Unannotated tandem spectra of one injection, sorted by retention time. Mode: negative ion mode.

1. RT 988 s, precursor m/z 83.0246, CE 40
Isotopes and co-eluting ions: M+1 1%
66.958[7]
68.001[12]
83.025[999]

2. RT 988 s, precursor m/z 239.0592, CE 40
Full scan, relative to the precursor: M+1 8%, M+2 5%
74.990[167]
91.022[167]
93.001[142]
116.929[63]
206.997[48]
223.029[999]

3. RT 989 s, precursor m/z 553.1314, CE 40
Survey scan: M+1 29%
56.926[131]
69.973[130]
116.928[999]
129.051[152]
173.215[147]
184.178[125]
374.265[155]
391.997[158]
484.174[155]

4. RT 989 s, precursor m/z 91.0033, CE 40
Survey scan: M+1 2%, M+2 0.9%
65.014[999]
88.962[503]

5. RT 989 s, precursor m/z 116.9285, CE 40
99.926[342]
116.929[999]

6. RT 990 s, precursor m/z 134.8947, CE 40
99.926[78]
134.895[999]

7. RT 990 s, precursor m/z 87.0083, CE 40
50.187[228]
87.008[999]

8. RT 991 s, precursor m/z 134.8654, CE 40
99.926[230]
134.866[999]

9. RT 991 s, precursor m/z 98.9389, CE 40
65.895[19]
78.965[23]
92.087[21]
98.939[999]

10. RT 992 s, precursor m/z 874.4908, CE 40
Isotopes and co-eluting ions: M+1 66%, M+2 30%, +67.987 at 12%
116.929[999]

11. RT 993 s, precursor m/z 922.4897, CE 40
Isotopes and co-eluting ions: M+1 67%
99.926[76]
116.929[999]

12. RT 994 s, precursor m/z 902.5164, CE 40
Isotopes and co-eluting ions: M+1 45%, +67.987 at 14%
99.926[46]
115.921[40]
116.929[999]
117.929[74]

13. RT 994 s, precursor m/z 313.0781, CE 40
74.990[433]
91.022[999]
93.001[384]

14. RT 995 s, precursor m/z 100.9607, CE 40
83.930[47]
100.961[999]

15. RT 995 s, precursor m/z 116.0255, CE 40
99.926[999]

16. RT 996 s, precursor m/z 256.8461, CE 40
99.926[105]
116.929[999]

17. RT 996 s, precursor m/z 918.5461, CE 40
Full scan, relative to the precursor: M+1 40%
71.094[186]
98.977[196]
101.897[139]
112.986[999]
113.878[149]
163.207[151]
212.865[164]
358.376[159]
380.368[163]
507.684[161]

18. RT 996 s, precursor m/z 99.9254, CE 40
78.078[8]
83.930[9]
97.931[86]
99.926[999]

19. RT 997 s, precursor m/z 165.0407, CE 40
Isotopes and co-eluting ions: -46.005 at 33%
66.009[61]
74.990[125]
91.022[55]
92.081[86]
93.001[123]
149.010[999]
165.041[110]

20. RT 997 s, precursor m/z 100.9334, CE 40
83.930[15]
92.081[11]
100.933[999]

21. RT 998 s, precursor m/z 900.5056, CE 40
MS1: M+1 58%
116.929[999]

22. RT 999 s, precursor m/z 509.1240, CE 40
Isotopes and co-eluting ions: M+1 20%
79.957[441]
99.926[999]
102.917[191]
177.903[250]
177.940[211]
344.652[200]
509.123[286]

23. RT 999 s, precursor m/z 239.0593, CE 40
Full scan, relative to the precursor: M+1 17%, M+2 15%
74.990[117]
91.022[151]
93.001[109]
116.929[65]
149.010[89]
206.998[66]
223.029[999]

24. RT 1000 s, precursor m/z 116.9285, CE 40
99.926[336]
116.929[999]

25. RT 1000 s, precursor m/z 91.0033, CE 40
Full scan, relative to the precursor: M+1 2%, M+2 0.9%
65.014[999]
74.990[454]

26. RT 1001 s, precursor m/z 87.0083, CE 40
54.706[158]
63.860[140]
63.968[157]
87.008[999]

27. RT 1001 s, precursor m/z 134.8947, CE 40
99.926[75]
134.895[999]

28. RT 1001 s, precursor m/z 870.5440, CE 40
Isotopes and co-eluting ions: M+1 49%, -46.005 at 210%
64.906[130]
81.067[132]
112.985[999]
135.113[152]
472.079[150]
538.580[155]

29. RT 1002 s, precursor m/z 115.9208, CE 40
97.931[88]
99.926[999]

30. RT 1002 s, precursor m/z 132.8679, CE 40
65.014[6]
91.030[5]
97.931[9]
132.868[999]

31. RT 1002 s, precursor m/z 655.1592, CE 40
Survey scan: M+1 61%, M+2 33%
61.939[121]
71.894[86]
74.990[100]
82.982[99]
91.022[999]
93.001[200]
149.010[430]
165.041[350]
223.028[235]
617.373[107]

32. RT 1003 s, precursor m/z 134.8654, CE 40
99.926[199]
134.866[999]

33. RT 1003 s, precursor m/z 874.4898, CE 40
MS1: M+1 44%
99.925[51]
116.929[999]

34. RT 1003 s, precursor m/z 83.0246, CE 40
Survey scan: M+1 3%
66.959[17]
68.001[11]
83.025[999]

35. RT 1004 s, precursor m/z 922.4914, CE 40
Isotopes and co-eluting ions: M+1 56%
99.925[58]
116.929[999]

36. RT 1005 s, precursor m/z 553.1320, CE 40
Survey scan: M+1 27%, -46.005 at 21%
99.926[150]
116.928[999]
212.079[86]
509.119[131]
553.129[110]

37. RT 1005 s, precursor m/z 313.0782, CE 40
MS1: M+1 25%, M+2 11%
59.967[42]
74.990[443]
91.022[999]
93.001[302]

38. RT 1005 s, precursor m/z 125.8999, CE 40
54.720[93]
62.255[106]
64.736[95]
92.088[240]
103.818[91]
125.900[999]

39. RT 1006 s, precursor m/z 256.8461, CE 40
99.926[74]
116.929[999]

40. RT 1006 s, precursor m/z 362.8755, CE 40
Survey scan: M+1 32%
57.729[582]
61.688[604]
99.925[999]
123.772[739]
223.991[671]
276.491[692]

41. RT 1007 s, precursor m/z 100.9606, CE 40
83.930[58]
100.961[999]

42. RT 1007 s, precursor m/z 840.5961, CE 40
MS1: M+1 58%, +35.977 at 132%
60.985[112]
78.959[433]
168.043[145]
181.021[107]
269.250[861]
303.234[999]
739.791[123]
780.557[567]

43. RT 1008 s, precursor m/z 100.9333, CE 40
83.930[13]
100.933[999]

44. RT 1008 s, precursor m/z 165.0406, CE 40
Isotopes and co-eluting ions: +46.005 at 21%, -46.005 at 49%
66.009[53]
74.990[106]
93.001[71]
149.010[999]
165.041[52]

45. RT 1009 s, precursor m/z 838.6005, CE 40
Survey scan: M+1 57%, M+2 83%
78.959[610]
136.957[278]
222.177[252]
235.933[285]
263.766[272]
271.988[275]
274.061[242]
303.234[999]
315.153[262]
320.729[276]
433.783[337]
671.645[294]
778.565[424]

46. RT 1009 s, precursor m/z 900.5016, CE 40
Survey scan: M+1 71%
99.926[46]
116.929[999]

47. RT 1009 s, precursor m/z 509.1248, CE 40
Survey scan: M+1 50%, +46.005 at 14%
60.057[362]
75.972[379]
79.957[935]
92.081[584]
99.925[999]
177.904[481]
186.056[421]
188.104[410]
250.063[399]
302.782[414]
509.129[712]

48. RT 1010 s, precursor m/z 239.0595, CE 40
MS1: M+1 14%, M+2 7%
74.990[127]
91.022[133]
92.081[63]
93.001[83]
116.929[90]
149.010[55]
223.029[999]

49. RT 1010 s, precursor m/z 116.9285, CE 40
99.926[320]
116.929[999]

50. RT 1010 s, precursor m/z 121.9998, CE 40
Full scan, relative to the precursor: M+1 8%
61.089[118]
61.988[999]
92.088[288]
112.052[114]

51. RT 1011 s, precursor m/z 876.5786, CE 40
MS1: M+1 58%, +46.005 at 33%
61.010[70]
78.959[66]
116.929[999]
117.929[128]
738.688[65]

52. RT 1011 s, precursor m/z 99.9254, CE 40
83.930[8]
97.931[60]
99.926[999]

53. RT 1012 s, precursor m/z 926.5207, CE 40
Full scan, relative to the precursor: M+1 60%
99.926[69]
116.929[999]
761.201[41]

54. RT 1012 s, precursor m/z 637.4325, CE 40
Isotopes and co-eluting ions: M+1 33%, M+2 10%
87.019[855]
133.910[849]
181.794[919]
238.893[800]
317.990[940]
531.236[999]

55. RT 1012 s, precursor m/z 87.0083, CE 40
66.521[99]
70.782[96]
87.008[999]

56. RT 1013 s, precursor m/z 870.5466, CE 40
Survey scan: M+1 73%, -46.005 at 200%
108.044[154]
112.986[999]
310.254[158]
572.413[196]
650.514[165]
800.147[195]

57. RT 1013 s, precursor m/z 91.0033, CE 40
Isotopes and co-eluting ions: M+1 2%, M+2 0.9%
61.345[394]
65.014[999]
75.413[423]
86.485[395]

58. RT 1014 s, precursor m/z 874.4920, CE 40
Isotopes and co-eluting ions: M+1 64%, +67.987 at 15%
116.929[999]

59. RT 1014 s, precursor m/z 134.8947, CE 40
99.926[79]
134.895[999]

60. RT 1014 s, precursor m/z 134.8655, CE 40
99.926[200]
134.866[999]

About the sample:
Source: Canis lupus familiaris
Acquired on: Thermo Q Exactive Orbitrap
Sample: material: serum; chromatography: Reversed phase; ACE Excel 2 C18-PFP (100 x 2.1mm, 2um)
Project: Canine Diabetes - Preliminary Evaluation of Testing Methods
